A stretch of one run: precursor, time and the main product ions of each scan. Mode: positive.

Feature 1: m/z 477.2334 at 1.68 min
70.027 15.7
124.010 9.8
144.054 32.3
150.029 43.8
151.037 52.1
157.072 37.2
168.042 28.0
185.071 8.7
214.034 29.7
217.078 12.8
229.137 100.0
230.139 18.2
249.074 14.7
283.092 35.7

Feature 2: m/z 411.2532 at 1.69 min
70.027 15.8
72.042 3.6
110.040 5.2
116.040 16.4
144.055 5.0
156.052 3.8
171.125 10.0
183.127 3.3
197.108 4.9
213.104 100.0
214.106 10.8
219.091 7.0
225.048 3.1

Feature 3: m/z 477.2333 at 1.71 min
70.026 10.3
124.010 8.0
144.053 9.7
150.029 36.5
151.036 48.3
157.072 34.0
168.041 23.0
183.126 6.0
185.070 7.2
214.034 31.5
229.136 100.0
230.140 16.8
249.074 16.2
283.091 37.1

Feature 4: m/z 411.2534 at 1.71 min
70.027 10.1
72.043 5.0
110.039 3.1
116.040 22.6
171.125 8.4
183.127 3.8
197.107 5.4
213.104 100.0
214.107 11.4
219.091 10.7

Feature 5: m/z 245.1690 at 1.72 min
70.026 18.4
84.009 18.2
84.045 57.0
86.061 100.0
91.020 20.1
120.050 66.4
125.042 16.8
130.037 59.2
130.056 34.5
146.032 18.4
154.050 26.0
181.074 54.8
187.065 15.1
199.066 15.2

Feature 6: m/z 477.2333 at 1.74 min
70.026 11.4
124.010 6.2
150.028 37.6
151.037 44.8
157.072 31.5
168.041 22.3
183.126 6.5
185.069 6.3
214.034 27.8
217.096 6.4
229.136 100.0
230.140 20.9
249.074 20.1
283.091 27.9

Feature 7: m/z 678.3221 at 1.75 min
147.050 14.7
235.065 35.3
244.112 100.0
245.114 12.8
304.091 56.0
322.104 78.2
323.107 16.2
389.186 21.0
407.196 33.2
417.181 47.8
418.181 13.3
435.192 61.0
436.196 15.3
678.321 46.8

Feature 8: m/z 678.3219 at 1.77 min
147.050 13.2
235.065 35.6
244.112 100.0
245.115 13.9
304.092 58.0
322.103 85.7
323.107 11.8
389.186 19.7
407.197 33.1
417.182 48.8
418.183 11.7
435.192 54.7
436.196 17.7
678.320 43.1

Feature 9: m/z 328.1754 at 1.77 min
70.027 46.2
86.061 18.0
116.040 55.9
128.078 100.0
136.048 7.7
139.095 22.6
141.075 9.0
167.094 12.3
173.069 29.0
185.106 13.6
197.107 10.2
213.104 47.9
215.083 25.8
229.137 37.6

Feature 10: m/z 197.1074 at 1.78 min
70.027 44.2
72.043 13.3
98.026 25.9
100.043 9.7
111.995 5.4
124.082 47.4
137.043 5.3
141.111 13.9
153.040 19.0
154.048 100.0
155.053 5.5
169.110 27.7
180.079 4.9
197.107 36.4

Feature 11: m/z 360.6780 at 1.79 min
70.026 16.1
84.008 10.9
84.045 19.5
110.040 100.0
116.040 69.7
129.073 77.1
156.052 11.6
176.096 23.8
197.107 24.8
226.101 21.7
235.101 14.5
251.134 13.6
289.144 13.3
337.140 14.9

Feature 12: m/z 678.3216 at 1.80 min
147.049 18.5
235.065 36.0
244.112 100.0
245.114 14.4
304.091 63.3
322.103 91.3
323.106 17.0
389.186 20.8
407.195 36.4
417.181 48.3
418.185 11.9
435.192 64.3
436.197 12.7
678.320 45.2

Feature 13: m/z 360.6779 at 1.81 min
70.027 17.2
84.009 11.0
84.045 18.8
86.061 12.4
110.039 100.0
116.040 68.7
129.073 88.8
156.051 16.6
176.095 28.7
197.108 11.2
226.100 21.7
251.133 13.3
289.144 16.1
337.141 10.4

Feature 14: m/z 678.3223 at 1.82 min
147.050 17.2
235.065 36.3
244.112 100.0
245.114 13.8
294.106 10.5
304.092 51.6
322.104 75.9
323.107 11.8
389.186 19.5
407.196 32.2
417.180 37.5
435.193 51.4
436.196 16.7
678.321 45.0

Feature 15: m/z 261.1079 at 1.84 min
70.027 19.7
91.020 14.6
98.027 17.6
103.022 16.3
107.017 92.8
113.040 14.3
116.040 22.0
119.019 14.3
120.051 100.0
136.048 88.5
147.018 7.6
154.048 42.4
155.055 23.5
261.107 9.9

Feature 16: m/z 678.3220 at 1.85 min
147.050 17.5
235.065 25.1
244.112 100.0
245.114 13.2
304.092 54.5
322.103 82.6
323.106 16.4
389.184 14.9
407.196 34.4
417.182 40.2
418.184 11.0
435.192 66.5
436.196 16.1
678.321 45.9

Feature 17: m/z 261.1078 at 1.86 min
70.026 13.0
91.019 7.9
98.026 8.1
103.022 15.5
107.017 44.8
113.040 7.2
116.040 20.5
119.019 7.4
120.051 100.0
136.048 44.0
147.017 3.5
154.048 20.9
155.056 12.2
261.108 4.8

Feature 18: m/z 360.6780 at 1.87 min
70.027 14.8
84.045 19.7
110.040 100.0
116.040 69.5
129.073 83.4
156.051 16.1
166.037 12.0
176.095 28.2
223.137 11.7
226.100 20.0
235.102 16.6
251.133 13.2
289.144 12.4
337.140 14.0

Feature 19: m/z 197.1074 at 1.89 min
70.027 38.6
72.042 12.7
98.027 27.5
100.042 10.4
111.995 4.9
124.082 50.6
137.043 6.1
141.111 13.0
153.040 17.6
154.048 100.0
155.053 6.1
169.109 29.8
180.079 4.5
197.107 36.8

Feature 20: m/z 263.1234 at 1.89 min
70.027 8.4
91.019 3.9
103.022 15.1
107.017 11.8
116.040 21.9
120.051 100.0
121.054 6.8
136.048 11.4
154.048 5.2
155.055 3.2

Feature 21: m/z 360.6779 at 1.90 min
70.027 19.0
84.045 14.8
110.040 100.0
116.040 67.3
129.073 82.4
156.052 16.4
166.037 11.8
176.095 23.5
226.100 18.7
235.101 15.0
244.112 11.3
251.134 15.0
289.145 16.9
337.140 12.6

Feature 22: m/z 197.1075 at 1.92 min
70.027 46.0
72.043 12.0
98.026 30.8
100.043 9.2
111.995 5.3
124.082 47.6
137.043 6.7
141.112 13.8
153.040 17.9
154.048 100.0
155.052 5.2
169.110 31.9
180.079 6.2
197.107 38.5

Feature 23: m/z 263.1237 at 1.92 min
70.027 6.2
103.021 14.0
107.017 4.0
116.040 22.2
120.051 100.0
121.054 7.3
136.048 3.9

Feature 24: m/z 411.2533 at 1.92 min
70.026 11.6
72.043 4.5
116.040 18.3
171.126 11.2
213.104 100.0
214.107 15.2

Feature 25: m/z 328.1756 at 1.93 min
70.026 25.9
86.061 21.9
110.038 9.7
116.040 58.2
128.078 100.0
136.047 9.4
139.096 24.4
157.109 10.2
167.094 12.2
173.069 24.1
185.106 15.8
213.105 18.7
215.084 19.6
229.136 43.1

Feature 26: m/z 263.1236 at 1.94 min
70.027 7.7
103.021 14.6
116.040 21.8
120.051 100.0
121.054 6.8

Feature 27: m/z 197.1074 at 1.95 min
70.026 35.8
72.042 10.8
98.026 27.9
100.043 11.5
111.995 5.4
124.082 52.1
126.049 4.6
137.043 5.4
141.111 16.6
153.040 15.5
154.048 100.0
155.053 5.1
169.110 30.7
197.107 40.6

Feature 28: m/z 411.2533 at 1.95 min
70.027 10.9
72.043 3.1
116.040 18.9
171.125 12.7
213.104 100.0
214.107 14.2

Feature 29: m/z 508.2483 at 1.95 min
86.061 9.0
110.040 100.0
111.042 7.4
116.040 8.1
120.051 10.7
209.083 10.6
227.096 54.7
228.098 7.7
263.122 11.1
391.201 33.1
392.204 9.5
419.196 21.6
437.209 6.0
508.248 42.0

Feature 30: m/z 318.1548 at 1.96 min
70.027 35.9
84.045 33.7
119.019 21.1
120.051 22.6
129.074 82.3
136.047 91.4
147.050 24.2
147.087 26.4
173.105 36.8
227.096 66.5
244.112 45.6
244.148 58.6
255.096 29.2
300.158 100.0

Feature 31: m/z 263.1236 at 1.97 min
70.027 6.9
103.022 15.7
116.040 21.3
120.051 100.0
121.054 7.5

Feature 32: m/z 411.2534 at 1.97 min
70.026 11.8
72.042 4.7
116.040 21.3
171.126 10.9
213.104 100.0
214.107 13.1

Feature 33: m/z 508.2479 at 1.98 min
86.061 11.6
110.040 100.0
111.042 6.8
116.040 8.4
120.051 8.1
156.050 6.4
209.083 11.7
227.095 54.0
228.098 9.5
263.123 11.7
391.200 37.4
392.202 9.9
419.196 19.9
508.247 50.5

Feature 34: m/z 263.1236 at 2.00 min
70.027 7.5
103.022 15.5
116.040 22.7
120.051 100.0
121.054 7.3

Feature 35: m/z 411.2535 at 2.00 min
70.027 11.6
72.043 3.9
116.040 18.8
171.126 11.3
213.104 100.0
214.107 14.4

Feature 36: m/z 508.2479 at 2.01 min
86.061 9.1
110.040 100.0
111.042 7.8
116.040 7.7
120.050 7.2
209.083 11.5
227.095 55.5
228.098 7.9
263.124 9.4
391.201 31.1
392.203 8.9
419.197 18.8
437.208 7.2
508.248 42.7

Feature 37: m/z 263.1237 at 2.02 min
70.027 7.4
103.022 14.8
116.040 21.9
120.051 100.0
121.054 6.7

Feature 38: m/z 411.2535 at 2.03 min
70.027 10.2
72.043 3.8
116.040 19.5
171.125 11.2
213.104 100.0
214.107 13.7

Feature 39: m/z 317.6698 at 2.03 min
70.026 30.4
84.045 25.3
129.073 87.1
130.022 24.0
136.048 100.0
147.050 27.5
147.086 17.2
227.090 37.0
244.112 56.2
244.148 27.0
255.097 17.9
256.150 18.3
292.151 18.1
300.158 61.2

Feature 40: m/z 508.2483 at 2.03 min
86.061 8.8
110.040 100.0
111.043 7.7
116.040 7.0
120.051 6.3
156.051 5.7
209.083 13.0
227.096 50.0
228.098 8.1
263.123 8.9
391.200 29.6
392.203 8.9
419.197 19.8
508.248 42.9

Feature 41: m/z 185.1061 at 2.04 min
69.031 12.2
72.006 9.2
84.044 7.6
86.061 100.0
112.081 47.2
113.003 28.6
114.060 20.5
115.023 9.4
128.030 39.6
140.080 11.6
144.040 7.1
152.065 7.5
154.040 9.6
185.108 9.0

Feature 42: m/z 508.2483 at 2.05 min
86.061 11.1
110.040 100.0
111.042 7.6
116.040 7.0
120.051 7.5
156.051 6.1
209.084 10.5
227.096 48.7
228.098 6.0
263.124 7.2
391.201 28.7
392.205 8.0
419.197 17.5
508.248 38.1

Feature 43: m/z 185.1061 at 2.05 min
69.031 9.9
70.027 8.4
72.006 8.9
85.004 5.8
86.061 100.0
87.064 5.9
112.081 39.5
113.005 29.9
114.060 17.1
128.029 23.4
140.079 10.2
157.106 8.1
183.072 6.6
185.106 5.9

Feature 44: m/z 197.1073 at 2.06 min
70.027 45.4
98.027 33.4
100.043 12.1
124.082 54.3
132.929 9.9
135.064 12.4
137.043 14.1
141.112 13.6
143.047 11.5
147.065 9.7
153.040 12.2
154.048 100.0
169.110 41.3
197.108 38.6

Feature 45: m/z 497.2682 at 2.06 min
70.026 9.0
116.040 4.5
127.057 26.0
129.074 4.1
133.032 7.6
155.056 53.0
156.059 6.2
213.067 19.1
230.096 100.0
231.098 14.0
240.153 5.2
244.112 7.3
250.137 4.0
435.214 6.7

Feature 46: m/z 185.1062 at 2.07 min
69.031 11.6
72.007 12.2
83.027 3.4
84.010 3.4
84.045 4.6
85.004 9.6
86.061 100.0
112.081 42.0
113.003 27.4
114.061 8.0
118.034 4.1
128.030 18.3
137.043 6.5
140.080 10.7

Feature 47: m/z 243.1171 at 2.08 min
70.027 17.9
84.008 100.0
84.045 11.1
86.061 77.1
110.039 15.2
120.051 21.9
129.037 19.9
130.037 10.7
152.081 8.3
154.048 9.5
169.110 15.4
181.073 15.6
195.037 8.0
197.108 58.2

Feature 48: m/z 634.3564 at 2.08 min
129.074 15.6
147.050 15.7
244.113 100.0
244.148 29.1
245.078 12.5
245.115 15.3
256.150 10.8
292.152 14.7
328.156 16.4
341.170 17.0
391.225 22.9
392.156 21.4
571.321 18.2
634.356 11.8

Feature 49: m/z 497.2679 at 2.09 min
70.027 8.1
116.040 5.1
120.050 4.2
127.057 28.7
129.073 4.8
133.033 8.6
155.056 45.2
156.058 5.0
213.068 15.5
230.095 100.0
231.098 16.0
240.152 5.2
244.112 5.2
263.123 4.6

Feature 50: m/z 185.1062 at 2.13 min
69.034 6.5
84.045 9.0
85.004 5.7
86.061 100.0
87.065 5.3
96.047 4.5
112.081 49.0
113.003 26.8
114.061 6.1
128.028 16.6
137.044 5.7
140.080 12.2
183.069 6.0
185.107 4.9

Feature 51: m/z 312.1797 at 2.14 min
70.027 11.6
86.061 9.4
98.063 6.7
112.081 18.8
116.040 29.0
139.096 11.1
141.112 8.0
142.058 6.8
153.077 35.8
169.109 23.3
173.104 7.3
197.107 8.2
199.087 100.0
200.091 6.5

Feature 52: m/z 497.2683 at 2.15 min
70.027 12.1
116.040 17.2
120.050 13.6
127.058 30.2
129.073 4.6
133.033 6.4
155.056 45.9
156.058 7.4
213.067 17.8
230.095 100.0
231.099 14.4
240.154 4.4
244.112 4.5
263.124 19.9

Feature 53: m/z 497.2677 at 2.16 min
70.027 9.1
116.040 15.0
120.051 13.4
127.057 33.8
129.073 4.2
133.032 8.1
155.056 46.2
156.057 5.8
213.068 16.2
230.095 100.0
231.097 12.2
240.153 4.1
250.139 4.1
263.124 20.1

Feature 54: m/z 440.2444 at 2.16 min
70.027 32.7
116.040 23.3
167.057 37.1
183.126 23.7
184.086 33.3
195.054 21.5
196.040 30.0
197.107 17.7
212.083 100.0
213.068 31.6
213.104 91.5
229.137 42.7
230.096 20.2
327.155 33.0

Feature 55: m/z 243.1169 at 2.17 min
70.027 14.2
84.008 98.0
86.061 100.0
98.941 13.7
110.039 28.4
120.050 29.5
129.037 15.4
141.075 11.1
169.054 12.6
169.108 11.8
181.074 10.5
197.049 12.7
197.107 52.4
241.081 20.7

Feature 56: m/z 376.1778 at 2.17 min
70.027 29.4
84.045 6.7
110.039 13.0
116.040 32.8
120.050 8.8
129.073 9.1
130.973 8.0
136.048 100.0
137.050 8.7
148.985 6.1
233.110 94.1
234.113 10.1
261.106 9.3
279.120 21.1

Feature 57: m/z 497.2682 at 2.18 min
70.026 10.4
116.040 12.0
120.050 11.4
127.057 29.7
133.033 7.4
155.056 42.2
156.057 5.7
213.068 15.5
230.095 100.0
231.098 13.1
240.154 4.2
250.139 3.2
263.123 18.0
268.150 3.3

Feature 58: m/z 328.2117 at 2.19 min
70.027 34.9
72.043 25.2
84.045 8.6
86.061 82.8
110.039 11.5
116.040 100.0
120.051 9.0
128.078 34.5
129.075 8.4
130.036 7.7
173.069 9.1
183.127 45.5
185.142 75.9
229.136 11.5

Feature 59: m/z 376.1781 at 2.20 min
70.027 41.7
84.045 12.1
86.061 6.5
110.039 11.6
116.040 34.0
120.051 6.2
129.074 12.3
136.048 97.9
137.051 9.6
175.098 5.2
233.111 100.0
234.114 14.9
261.106 7.7
279.120 21.0

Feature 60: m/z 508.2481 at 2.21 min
86.061 9.1
110.040 100.0
111.043 7.3
116.040 10.3
120.051 9.3
209.083 12.0
227.096 58.5
228.098 8.0
263.123 13.1
391.201 35.9
392.204 9.8
419.197 21.8
420.199 6.3
508.248 50.5

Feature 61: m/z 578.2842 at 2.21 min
116.040 20.6
120.051 36.3
185.070 25.6
217.114 33.8
229.137 100.0
245.112 22.2
263.124 26.3
312.180 22.3
331.150 33.6
332.117 23.6
350.128 16.5
376.181 30.9
428.208 44.3
514.285 22.3

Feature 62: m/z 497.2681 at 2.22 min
70.026 9.2
116.040 9.3
120.051 8.2
127.058 28.5
133.032 7.2
155.056 47.0
156.057 6.2
213.068 15.9
230.095 100.0
231.099 13.4
240.153 4.2
250.139 3.0
263.124 11.1
268.150 3.4

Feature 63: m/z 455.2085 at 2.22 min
70.026 14.8
84.008 6.0
86.061 3.7
116.039 4.5
120.051 4.7
129.074 4.0
167.057 8.7
169.110 8.4
195.055 7.2
213.067 4.6
215.120 100.0
216.122 13.2
241.064 5.3
245.096 5.3

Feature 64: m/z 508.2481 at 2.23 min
86.061 8.5
110.040 100.0
111.043 7.3
116.040 7.4
120.051 7.0
156.052 5.8
209.083 11.8
227.096 53.0
228.098 6.9
263.123 9.6
391.201 31.4
392.203 9.2
419.197 19.4
508.248 46.2

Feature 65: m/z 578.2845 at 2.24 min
116.040 16.2
120.051 28.1
185.070 23.6
217.114 24.8
229.136 100.0
263.124 21.1
268.115 16.5
312.180 24.9
331.151 24.0
332.117 22.9
350.129 18.4
376.182 31.1
428.208 34.0
514.283 22.6

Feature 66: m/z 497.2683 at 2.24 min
70.027 10.3
116.040 10.2
120.051 7.6
127.057 29.6
133.032 6.8
155.056 50.2
156.058 5.5
213.067 17.0
230.095 100.0
231.098 14.7
240.153 4.0
250.138 3.9
263.124 11.0

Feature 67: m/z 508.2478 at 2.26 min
86.061 7.8
110.040 100.0
111.043 7.8
116.040 9.6
120.051 10.5
209.083 11.9
227.096 55.0
228.098 7.5
263.124 12.8
391.201 31.6
392.204 9.1
419.197 19.6
437.208 5.9
508.248 41.9

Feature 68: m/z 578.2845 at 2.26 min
120.051 25.6
185.070 21.6
217.114 24.1
229.137 100.0
230.140 16.3
263.124 21.2
268.115 16.8
312.180 22.4
331.150 24.5
332.117 21.1
350.128 18.3
376.181 28.3
428.208 34.9
514.284 19.9

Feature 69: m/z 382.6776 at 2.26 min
70.027 25.0
129.073 17.3
147.086 24.2
155.056 23.2
167.057 44.7
178.027 16.6
183.127 31.7
195.055 30.5
196.039 31.6
211.125 16.7
217.114 34.1
229.136 44.5
244.149 100.0
286.162 53.3

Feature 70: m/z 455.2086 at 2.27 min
70.027 14.9
84.008 6.8
86.061 5.4
110.040 6.3
116.040 4.5
129.073 5.7
167.058 7.5
169.110 10.1
183.127 4.7
195.056 6.5
209.108 5.9
213.067 7.0
215.120 100.0
216.123 14.1

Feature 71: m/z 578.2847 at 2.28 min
120.051 25.0
185.070 27.4
217.114 24.5
229.137 100.0
230.140 17.2
263.123 18.7
268.116 18.8
312.180 22.7
331.151 24.0
332.117 20.9
350.128 18.7
376.181 29.9
428.207 31.0
514.284 20.9

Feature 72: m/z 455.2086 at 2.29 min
70.027 16.9
84.009 6.2
86.061 4.2
116.040 4.9
129.073 5.0
153.112 3.8
167.058 8.9
169.109 8.9
183.126 3.8
195.056 5.1
209.107 4.0
213.067 4.6
215.120 100.0
216.123 13.5

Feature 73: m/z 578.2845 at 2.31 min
120.051 22.7
185.070 28.4
217.114 20.7
229.137 100.0
230.140 15.2
263.123 17.5
268.115 16.9
312.180 25.0
331.150 17.3
332.117 22.4
350.128 18.6
376.181 30.1
428.207 24.9
514.284 20.2

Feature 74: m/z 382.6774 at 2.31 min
70.027 20.2
129.073 19.7
147.086 26.7
155.056 21.6
167.057 48.9
178.027 18.5
183.127 21.8
195.055 34.9
196.039 29.7
217.114 33.2
226.137 14.7
229.136 40.2
244.149 100.0
286.162 36.4

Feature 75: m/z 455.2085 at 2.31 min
70.027 15.6
84.009 5.6
110.040 3.7
116.040 3.8
129.074 4.2
153.113 3.9
167.057 8.4
169.110 9.7
183.127 4.0
195.055 7.4
209.108 4.3
213.067 5.0
215.120 100.0
216.123 16.1

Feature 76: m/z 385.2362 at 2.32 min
70.027 52.3
129.073 28.1
130.057 24.6
147.086 49.3
155.056 25.0
167.057 68.1
178.027 34.3
183.127 35.6
195.055 54.5
196.039 36.3
217.114 47.5
229.137 39.7
244.149 100.0
286.162 30.1

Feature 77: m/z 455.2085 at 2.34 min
70.027 18.9
84.008 5.5
110.040 8.7
116.040 6.9
120.051 6.1
129.074 6.0
155.057 5.5
167.058 10.2
169.109 11.8
183.127 8.6
195.055 8.1
213.067 5.6
215.120 100.0
216.123 15.3

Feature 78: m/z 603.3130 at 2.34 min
70.026 4.2
136.048 9.2
147.050 16.9
169.109 13.3
197.108 18.1
227.084 5.1
233.110 7.0
244.112 100.0
245.115 15.1
261.107 5.5
360.182 4.8
407.185 9.1
504.242 4.8
603.312 20.8

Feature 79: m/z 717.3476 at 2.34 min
116.040 35.5
120.050 21.5
213.104 4.5
215.120 13.7
226.100 3.4
244.112 4.8
263.123 100.0
264.126 19.3
267.101 3.6
328.153 3.1
331.150 8.1
392.156 3.2
428.208 39.8

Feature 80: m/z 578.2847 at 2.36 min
70.026 36.1
120.051 48.8
185.070 29.9
217.103 75.8
226.100 31.7
229.137 100.0
235.101 26.9
263.124 27.0
314.159 58.0
331.150 47.4
332.117 26.6
363.169 26.7
376.181 31.5
428.208 66.1

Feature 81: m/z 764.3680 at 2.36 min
196.040 14.7
217.114 34.4
226.137 9.3
244.149 71.9
245.152 9.8
259.059 10.8
277.071 37.1
488.283 40.1
489.285 11.0
521.203 12.3
682.358 8.8
700.368 39.5
701.370 18.4
764.367 100.0

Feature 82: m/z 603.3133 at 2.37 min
70.026 4.1
136.048 10.1
147.050 17.9
169.110 12.1
197.107 20.1
227.084 5.6
233.111 7.6
244.112 100.0
245.115 15.0
261.108 6.2
360.182 4.7
407.185 8.5
504.241 5.2
603.313 19.1

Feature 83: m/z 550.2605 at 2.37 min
110.040 77.7
213.104 20.1
227.095 57.1
235.066 67.8
294.107 19.6
304.091 58.9
322.103 100.0
323.106 18.5
407.196 21.2
417.182 18.9
435.192 29.3
443.197 18.6
532.248 50.9
550.259 18.5

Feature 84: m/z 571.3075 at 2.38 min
70.027 9.1
120.051 7.2
197.107 6.6
213.068 12.2
213.104 10.7
215.120 42.9
217.112 12.6
230.095 100.0
231.098 13.5
243.117 20.9
245.111 8.5
329.170 6.3
331.150 11.4
428.208 16.1

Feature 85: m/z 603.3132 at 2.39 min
70.027 3.7
136.048 10.1
147.050 16.6
169.110 13.7
197.108 19.3
227.085 5.5
233.111 7.4
244.112 100.0
245.115 15.2
261.109 5.5
360.182 4.4
407.185 9.5
504.242 5.4
603.313 19.6

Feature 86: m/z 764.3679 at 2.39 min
196.040 14.0
217.114 36.8
226.137 11.2
244.149 73.8
245.151 10.3
259.059 14.3
277.071 37.4
488.283 37.0
489.285 11.1
521.204 10.9
682.356 9.7
700.368 37.3
701.372 18.2
764.367 100.0

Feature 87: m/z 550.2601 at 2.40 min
110.040 72.5
213.104 31.3
227.096 44.8
235.065 64.5
294.107 16.8
304.092 56.9
322.103 100.0
323.106 16.7
407.196 23.6
417.181 17.7
435.192 27.5
532.248 39.2
533.251 14.8
550.260 18.1

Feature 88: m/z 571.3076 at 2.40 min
70.027 6.8
120.050 6.5
133.033 6.7
197.108 6.5
213.068 12.9
215.120 45.5
217.113 10.3
226.101 6.2
230.095 100.0
231.099 14.1
243.117 21.1
329.170 6.2
331.151 7.7
428.208 13.3

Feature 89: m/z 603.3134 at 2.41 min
70.027 4.8
136.048 10.4
147.050 17.3
169.110 14.0
197.108 18.9
227.085 5.4
233.111 7.2
244.113 100.0
245.115 14.5
261.108 5.8
360.183 4.5
407.186 9.5
504.242 5.2
603.313 19.0

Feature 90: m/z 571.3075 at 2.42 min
70.027 9.5
120.050 7.5
133.033 7.2
197.107 8.0
213.068 13.9
215.120 41.8
216.123 6.7
217.113 10.8
226.101 6.6
230.096 100.0
231.099 13.2
243.117 22.8
331.151 10.4
428.207 16.1

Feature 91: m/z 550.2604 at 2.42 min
110.040 47.8
208.088 19.1
213.104 58.1
227.095 26.1
235.065 75.0
294.106 16.5
304.092 53.8
322.103 100.0
323.106 19.8
339.192 16.6
407.195 22.4
435.193 27.5
532.247 19.4
550.259 16.4

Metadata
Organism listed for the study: Skin microbe isolates
Mass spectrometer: impact HD
Material: culture extract of skin isolate
Extract: SPE HLB, 100% MeOH elution
Setting: human skin isolate
Medium: TSB
Project: Human Skin Microbiome Isolates
